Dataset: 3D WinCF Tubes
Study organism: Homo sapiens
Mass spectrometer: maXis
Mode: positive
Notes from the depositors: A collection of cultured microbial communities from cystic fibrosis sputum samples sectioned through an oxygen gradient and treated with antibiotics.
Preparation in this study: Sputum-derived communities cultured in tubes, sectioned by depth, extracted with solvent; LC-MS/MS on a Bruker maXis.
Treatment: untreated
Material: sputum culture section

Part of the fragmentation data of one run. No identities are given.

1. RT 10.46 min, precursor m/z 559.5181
      m/e rel. int.
 104.0082         8
 120.9376         8
 125.0823         7
 126.0758         7
 171.0013         7
 184.0756         9
 187.0923         9
 202.1449         9
 203.1155         9
 245.2245         7
 271.1131         8
 282.2789         9
 283.2885         9
 285.1719         9
 344.0197         7
 406.3282         9
 407.3358        10
 420.2589         8
 432.2713         7
 434.3237         9
 464.3507        12
 517.2842        12
 519.4160         8
 519.4566        15
 550.2317        12
 556.5164         8
 557.3749         9
 559.5210       100

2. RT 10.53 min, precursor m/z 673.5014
      m/e rel. int.
  90.9727        13
  95.0870        14
 101.0711        10
 140.0677        12
 162.1300        13
 177.9772        15
 280.2544        10
 282.2914        13
 305.2401        11
 319.2228        11
 328.3367        11
 335.2242        19
 342.2842        13
 374.2735        10
 391.2411        12
 433.8584        10
 448.3996        13
 497.4081        11
 533.4722        12
 536.4962        13
 545.3752        13
 557.4059        12
 563.3868        13
 567.8923        10
 611.5180        13
 639.6019        11
 651.4604        11
 673.4973       100

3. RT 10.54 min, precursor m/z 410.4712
      m/e rel. int.
  66.0154        14
 108.0751         7
 118.9864         5
 123.0912        12
 151.0572        11
 184.0739        17
 206.1489         8
 214.2527         8
 217.1078        10
 240.2714         8
 256.2611        10
 264.2672         8
 265.1426         8
 298.3065        12
 313.3297         7
 345.2437         6
 370.0055         6
 373.3011         7
 383.8521         8
 404.8668        10
 408.3485         9
 408.3659        14
 408.4626        12
 410.4738       100

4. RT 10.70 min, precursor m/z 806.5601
      m/e rel. int.
  86.0968        26
  97.0685        17
 133.0826        12
 146.9804        54
 154.0968        13
 158.9713        13
 184.0716       100
 185.1172        16
 290.2010        11
 335.2191        12
 549.3576        14
 601.4915        12
 621.4725        13
 622.4788        12
 623.4985        19
 625.5310        13
 671.6549        12
 735.6203        17
 738.5467        13
 739.5543        24
 745.4576        15
 745.5973        15
 746.4590        15
 747.4907        14
 751.5892        13
 803.6050        12
 804.5433        12
 806.5677        17

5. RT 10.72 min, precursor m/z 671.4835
      m/e rel. int.
 111.0779        15
 119.0841        11
 135.0670        11
 135.1178        14
 141.1310        11
 147.1230        15
 149.1335        10
 159.1171        14
 162.0543        11
 163.0021        11
 169.9991        10
 205.1173        10
 205.1970        12
 229.1567        14
 282.2751        13
 297.8093        10
 311.2946        10
 339.2905        10
 391.2802        10
 399.2553        12
 427.3047        11
 456.1789        10
 494.3810        10
 583.5323        12
 615.4923        10
 656.5043        11
 668.5881        10
 671.4880       100

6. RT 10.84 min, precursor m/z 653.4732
      m/e rel. int.
  81.0688        16
 133.0850        13
 150.1303        12
 156.0998        13
 163.1314        11
 168.0399        13
 209.1883        12
 240.0374        14
 265.0683        11
 268.2592        11
 281.2970        12
 299.3065        15
 300.3115        12
 306.2867        13
 317.2477        11
 318.2186        14
 339.2386        18
 339.2972        13
 365.2034        11
 373.2283        11
 374.2428        13
 375.1586        13
 383.2488        11
 522.0407        12
 650.4966        21
 651.4575        12
 651.5123        19
 653.4707       100

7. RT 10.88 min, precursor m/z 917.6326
      m/e rel. int.
 109.1050        10
 200.0702        15
 226.9500        10
 247.1209        10
 259.0997        10
 289.1131        11
 300.8882        10
 301.8855        10
 302.8914        10
 305.0297         9
 311.1285        12
 333.2982        11
 351.1071        14
 352.1045        11
 391.1788        10
 426.1929        12
 458.6756        10
 503.1588        10
 578.0676        10
 719.4531        11
 751.0590        10
 780.5505        27
 847.5497        10
 857.6124        10
 914.6635        19
 915.6541        15
 915.7011         9
 917.6367       100

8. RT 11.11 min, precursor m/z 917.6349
      m/e rel. int.
 265.1078        14
 287.0917        13
 307.2589        14
 311.1169        32
 327.8801        15
 333.0983        11
 351.1086        19
 353.1269        12
 358.2631        13
 381.1241        13
 463.2364        11
 492.3594        12
 521.4245        11
 560.3305        11
 581.3312        12
 594.4310        13
 721.4586        34
 762.1140        12
 780.5531        17
 781.5603        20
 790.9842        13
 828.5418        12
 857.6067        19
 859.6146        15
 860.6082        13
 914.6477        21
 914.6865        13
 917.6318       100

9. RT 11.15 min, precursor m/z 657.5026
      m/e rel. int.
 109.1029        20
 111.9492        19
 133.0877        17
 135.0626        16
 183.2108        16
 192.1865        19
 204.0713        21
 224.0284        16
 244.0460        16
 245.0781        19
 249.1686        16
 251.2344        17
 294.2475        29
 295.2527        17
 308.2668        17
 312.2530        17
 319.2237        22
 340.9772        16
 348.1132        17
 377.2726        28
 395.2939        16
 399.3047        16
 417.2852        20
 539.2868        17
 617.4478        18
 654.5967        24
 655.4963        68
 657.5053       100

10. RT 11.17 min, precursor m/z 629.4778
      m/e rel. int.
  80.9475        15
  89.0682        11
  90.9750        10
  95.0933        13
 101.0739        13
 168.9981        11
 169.1946        10
 197.1346        12
 235.2520        10
 263.2700        13
 265.2735        11
 283.2722        10
 291.1789        12
 293.1871        13
 314.2715        11
 327.2692        10
 335.2648        12
 338.2894        10
 374.8756        10
 375.2490        10
 420.9038        10
 430.3401        10
 510.5616        13
 535.4080        10
 625.4620        11
 626.6458        12
 627.4706        18
 629.4752       100

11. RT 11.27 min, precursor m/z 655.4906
      m/e rel. int.
  90.9786        10
 101.0694        11
 124.0904         9
 132.1034        12
 149.0148        13
 162.1355         9
 168.0326         9
 204.0655        12
 215.1767        12
 221.9267        10
 226.9476        13
 255.1628         9
 266.2677        12
 278.1825        10
 294.2152         9
 310.2838         9
 379.2751        10
 405.3160        12
 443.2383        11
 520.5847         9
 560.3715        18
 563.3743         9
 595.5316        10
 610.3552        13
 637.4990        10
 652.6653        10
 653.4919         9
 655.4882       100

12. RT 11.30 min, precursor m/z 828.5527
      m/e rel. int.
  86.0990        37
  95.0483        32
 146.9807        66
 184.0746        57
 196.1052        37
 207.0919        35
 219.1219        37
 232.0060        34
 233.1853        43
 235.0985        52
 263.0901        42
 263.1123        45
 265.0684        63
 305.9947        40
 325.0922        60
 335.1432        57
 381.1620        59
 437.2100        52
 488.8404        34
 507.0709        35
 641.4991        45
 645.4828       100
 646.4780        40
 759.5708        34
 769.4573        62
 770.4693        46
 825.6262        44
 828.5598        80

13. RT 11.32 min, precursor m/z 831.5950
      m/e rel. int.
  81.0654        12
 113.1342        13
 146.9776        13
 184.0761        11
 203.1747        12
 206.0579        15
 207.1093        11
 213.1141        14
 369.3984        12
 381.1547        25
 382.1566        11
 525.2757        13
 607.3724        11
 621.4693        13
 624.5058        13
 629.4679        13
 630.5361        17
 671.6414        14
 697.8148        11
 761.4938        15
 765.4644        11
 769.4713        11
 770.4704        14
 771.5009        10
 771.5646        13
 828.5480        16
 829.5620        11
 831.5965       100

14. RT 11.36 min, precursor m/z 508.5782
      m/e rel. int.
  50.9340         5
  88.0800         8
 114.0897         5
 158.9616         5
 162.0496         5
 195.1071         5
 209.1452         5
 224.2391         6
 226.2469         5
 240.2654         5
 244.7415         5
 254.2581         5
 254.2888         7
 256.2669        16
 257.2664         7
 264.2692        13
 269.2956         5
 282.2764         5
 284.2888         8
 308.3307         5
 310.3111         6
 326.3442         5
 355.3499         5
 409.3351         5
 462.4752         5
 466.4117         7
 506.3286         5
 508.5729       100

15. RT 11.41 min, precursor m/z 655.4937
      m/e rel. int.
 109.1031        11
 148.9569        10
 203.9666        11
 208.0723        13
 215.1655        10
 225.2593         9
 227.2027        11
 233.1832         9
 258.2751        10
 277.2158        10
 280.2657        12
 285.2193        10
 288.1745        10
 308.2568        12
 308.3441        12
 317.1996        13
 340.2918         9
 369.2773        10
 378.2121         9
 385.2417        13
 395.2996        12
 448.9745        11
 453.8949         9
 501.5154         9
 518.4241         9
 528.4256        12
 652.6108         9
 655.4930       100

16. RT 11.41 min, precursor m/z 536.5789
      m/e rel. int.
  81.0710         7
  95.0875         9
 102.0954        11
 102.9306         8
 104.0124         7
 195.9724         9
 239.2661        10
 262.2470        16
 268.3044         8
 270.3108        10
 281.2955        19
 282.2819        11
 282.3160        14
 284.2930        14
 284.3337         7
 285.2978        14
 299.3076        18
 304.2320         8
 400.9744         8
 401.0381         8
 407.3284         8
 474.3944         8
 482.5428         7
 492.5685         8
 500.4075         8
 503.5385         9
 518.4385        11
 536.5793       100

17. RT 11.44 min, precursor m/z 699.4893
      m/e rel. int.
 117.0564        11
 146.9983        11
 161.1351        14
 184.0747       100
 206.1101        11
 226.9482        12
 297.2893        11
 311.2918        10
 341.3159        11
 347.1245        11
 361.2237        12
 457.3533        12
 458.2687        10
 458.7360        12
 591.4026        11
 618.4920        12
 629.4714        23
 629.5182        12
 630.4521        10
 635.4346        11
 656.6190        11
 657.4445        11
 669.4855        18
 670.4830        21
 671.4739        13
 695.4407        11
 696.4633        12
 699.4951        61

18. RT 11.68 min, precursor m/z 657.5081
      m/e rel. int.
  93.0724        12
 121.1081        12
 123.1202        15
 132.9891        12
 133.0849        14
 145.0642        15
 149.1362        15
 152.0071        13
 179.1758        11
 200.9483        14
 226.9536        12
 252.2405        13
 265.1693        13
 280.2634        14
 293.0945        12
 294.2221        11
 307.9457        14
 315.9540        11
 319.2273        18
 322.2533        12
 325.2901        12
 327.2685        11
 341.2967        13
 469.3242        12
 545.3371        12
 655.4821        18
 655.5198        11
 657.5104       100

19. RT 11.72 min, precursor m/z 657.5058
      m/e rel. int.
 145.0594        12
 161.1246        11
 184.8882        13
 216.9258        13
 231.0084        13
 231.8763        11
 233.0299        15
 248.2563        14
 253.9672        12
 278.0797        13
 287.0581        11
 292.1220        11
 314.3096        12
 318.2159        13
 319.2267        12
 321.2431        13
 327.8297        14
 375.2636        15
 389.2583        11
 423.3206        16
 576.9111        13
 590.0192        12
 602.5181        13
 632.4500        12
 654.6108        11
 655.4841        24
 655.6872        13
 657.5068       100

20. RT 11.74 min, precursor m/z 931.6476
      m/e rel. int.
  87.0423        21
 136.0717        20
 323.1104        13
 324.1259        12
 360.1469        13
 383.1448        14
 426.9152        16
 451.3355        13
 489.3032        17
 544.0938        13
 555.3399        13
 564.8428        12
 595.7065        12
 664.6953        14
 673.9729        16
 726.5535        16
 727.7622        12
 738.5323        12
 781.5849        12
 797.5390        14
 804.9551        12
 842.4814        12
 855.6181        15
 927.6503        13
 928.5838        12
 928.6887        19
 929.7112        21
 931.6483       100

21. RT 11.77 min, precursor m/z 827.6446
      m/e rel. int.
 146.9786        27
 147.0123        29
 203.1210        30
 234.0790        27
 243.0687        32
 251.1335        33
 261.0740        27
 262.0740        28
 265.0689        30
 279.0901        29
 289.1453        28
 297.0850        36
 307.0822        71
 317.1386        30
 325.0923        96
 326.0960        33
 381.1574       100
 382.1620        48
 399.1717        29
 411.2525        29
 438.2159        36
 511.2163        42
 511.2882        29
 567.3372        28
 719.4682        36
 760.4808        55
 761.4830        48
 769.4788        55

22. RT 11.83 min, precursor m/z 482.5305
      m/e rel. int.
 123.1180        10
 168.1074         9
 175.0383        12
 212.2330         9
 226.2527        14
 230.2537        11
 254.2832        31
 255.2851        10
 256.2627        12
 258.2792        17
 264.8910         8
 268.2990         8
 271.2275        13
 283.3199         9
 286.3088        11
 324.3227        12
 324.3549        12
 364.2249         8
 380.1777        10
 424.2536         9
 441.2903        11
 464.5237        24
 465.5187        13
 466.5213        10
 480.5069        30
 480.5494        88
 480.9755        10
 482.5318       100

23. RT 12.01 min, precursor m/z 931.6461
      m/e rel. int.
 133.0988         9
 136.1293         8
 187.1271         7
 200.1202         9
 222.1069         8
 277.0922         9
 295.1939         8
 313.2138         9
 313.2750         9
 323.1107        29
 324.1162        13
 339.2840        10
 341.1248         8
 453.2579         6
 480.3643         8
 503.3669         8
 517.3552         7
 571.4225         8
 577.5152        11
 603.4589         8
 652.4709         9
 795.4949         6
 799.0141         7
 927.7217        14
 927.8911         7
 928.6779        13
 929.6860        22
 931.6478       100

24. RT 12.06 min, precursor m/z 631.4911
      m/e rel. int.
  90.9750        15
 106.0701        16
 133.0856        13
 167.1451        12
 198.0202        13
 239.2427        17
 295.2361        19
 299.2492        14
 313.2747        18
 319.2293        29
 319.2632        18
 320.2372        21
 335.0863        15
 341.2898        17
 345.2268        14
 356.0621        15
 370.2748        13
 397.9984        12
 425.4097        14
 455.6751        17
 483.3594        14
 516.4442        17
 572.5134        15
 579.6031        15
 587.4204        17
 591.4937        19
 629.5578        20
 631.4959       100

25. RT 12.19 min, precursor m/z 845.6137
      m/e rel. int.
  98.1297         8
 179.1071         8
 209.1061         7
 219.1702         8
 236.0975         9
 261.1522         8
 262.1844         8
 281.0953        12
 294.1753         9
 297.1002        10
 299.1088        14
 301.1682        10
 406.9478         7
 409.2247         8
 422.0224         7
 598.6861         7
 721.4716         8
 724.4540         7
 733.5220         8
 778.5353        15
 779.5951         7
 780.5496        11
 781.5497        12
 786.4871         8
 788.6069         8
 841.6368         9
 843.6128        11
 845.6118       100

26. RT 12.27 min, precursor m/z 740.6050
      m/e rel. int.
  89.8879        17
  99.0868        11
 109.1029        13
 115.0411        13
 125.0334        11
 149.0596        15
 164.0102        24
 199.9886        13
 212.0623        12
 239.0557       100
 240.0616        37
 248.1217        11
 250.7967        12
 257.0678        77
 261.1868        15
 275.2034        12
 280.2353        12
 341.3041        13
 369.1879        18
 535.4254        11
 539.9935        12
 575.5071        18
 577.5082        12
 597.4793        13
 603.5383        14
 695.4529        20
 737.4739        15
 738.6221        11

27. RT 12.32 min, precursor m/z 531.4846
      m/e rel. int.
  89.0623        15
  90.9861        17
  95.0911        19
 104.0060        15
 123.1135        18
 132.0693        12
 132.1033        16
 147.0098        17
 158.9618        12
 178.9867        13
 190.0229        39
 216.9208        12
 218.9310        13
 247.9867        24
 277.1686        18
 281.2741        13
 329.2490        29
 339.3014        16
 342.2370        12
 433.1018        14
 437.3900        14
 454.9571        13
 485.1036        14
 489.4829        12
 528.5154        14
 529.3808        12
 529.5476        15
 531.4890       100

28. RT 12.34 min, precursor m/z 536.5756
      m/e rel. int.
  80.0534         8
 101.0709         5
 123.1152         6
 135.0018         9
 147.0165         5
 175.0164         7
 184.8949         5
 189.1580         5
 222.1330         7
 234.0658         5
 241.9532         6
 254.2807         7
 256.2621         5
 260.0142         6
 267.2340         5
 268.3079         5
 269.2949         5
 282.2781        20
 283.2836         5
 284.2946        12
 298.9861         5
 363.1693         5
 520.5800         5
 520.8230         5
 533.4990         5
 533.5450         8
 534.5583         6
 536.5780       100

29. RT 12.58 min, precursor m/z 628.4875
      m/e rel. int.
  81.0723        14
 113.0430        12
 120.9894        13
 123.1197        11
 124.0943        11
 127.1107         9
 130.9265        10
 161.1290         9
 218.9243        16
 239.2369        10
 254.0484         9
 257.2554        10
 282.2675         9
 283.2570        15
 298.9621         9
 304.9309        11
 311.2987        10
 313.2703        22
 355.2915        11
 365.7652        13
 370.2917        11
 397.9485        10
 447.3178        10
 449.3718        11
 560.4971       100
 561.4990        80
 614.6031        11
 625.6965        10

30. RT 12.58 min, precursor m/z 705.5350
      m/e rel. int.
  97.1017        17
 116.1112        14
 124.9995        15
 132.1005        15
 154.1214        18
 165.1123        15
 184.0731       100
 204.0590        14
 211.1013        15
 284.2984        14
 308.2584        15
 323.2947        14
 325.1595        15
 327.2720        15
 333.8737        15
 357.0585        14
 385.0598        14
 597.4857        14
 601.4939        15
 618.5102        23
 619.5163        17
 639.4432        14
 639.4963        96
 640.5020        32
 645.0975        14
 703.5544        16
 703.5902        23
 705.5367        78

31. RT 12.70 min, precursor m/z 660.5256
      m/e rel. int.
 109.0968        30
 117.0909        33
 120.9705        30
 125.0825        27
 162.9976        34
 165.0776        33
 166.1034        31
 177.1119        45
 197.9532        35
 211.0189        32
 251.0080        32
 252.2693        33
 264.2792        31
 268.0456        31
 337.2842        29
 369.3499        30
 383.9123        35
 405.2689        32
 417.0382        26
 471.0233        30
 485.3458        27
 591.5133        27
 612.1307        26
 626.4764        32
 658.5117        48
 658.5862        61
 658.6780        28
 660.5306       100

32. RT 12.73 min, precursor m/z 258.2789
      m/e rel. int.
 105.0318        13
 115.0510        10
 117.0451        12
 118.0684        10
 130.0667        14
 135.0872        17
 145.0801        11
 146.0603        24
 147.0687        32
 158.0613        11
 159.0914        11
 159.1114        12
 162.0460        10
 173.1123        12
 174.0499        14
 175.0619       100
 175.1110         9
 176.0686        13
 188.0697        19
 189.0758        12
 194.0860        14
 199.1182        11
 200.0858        10
 202.9813        15
 212.1189        14
 213.0986        12
 215.1201        10
 217.1512        11

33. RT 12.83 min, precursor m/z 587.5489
      m/e rel. int.
 104.0140        13
 121.0991         9
 164.0289        13
 214.9926        15
 215.2725        10
 216.9177        10
 222.0181         9
 226.9561        13
 266.2445        12
 293.0973        15
 315.0070         9
 325.1029        14
 326.1755         9
 391.2523        14
 404.2594        10
 418.9833         9
 430.0537        13
 431.2789        11
 444.3975        12
 448.3747         9
 462.2145        10
 471.9623        12
 473.4620        11
 524.2597        12
 543.4575        16
 584.6205        15
 585.6074         9
 587.5508       100

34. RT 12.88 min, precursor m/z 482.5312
      m/e rel. int.
 101.0675         6
 144.0772         7
 171.9906         6
 174.0170         6
 177.0747         6
 208.8844         7
 217.0853         7
 226.2520         6
 228.2300         6
 230.0911         6
 230.2470         7
 242.2800         9
 249.1626         7
 254.2845        17
 256.2647        11
 256.3062         8
 258.2835         6
 268.1723         7
 282.3192         9
 287.3077         6
 366.4138         6
 428.4736         8
 463.2808         7
 464.5207        22
 465.5228         8
 480.1786         6
 480.5496        62
 482.5294       100
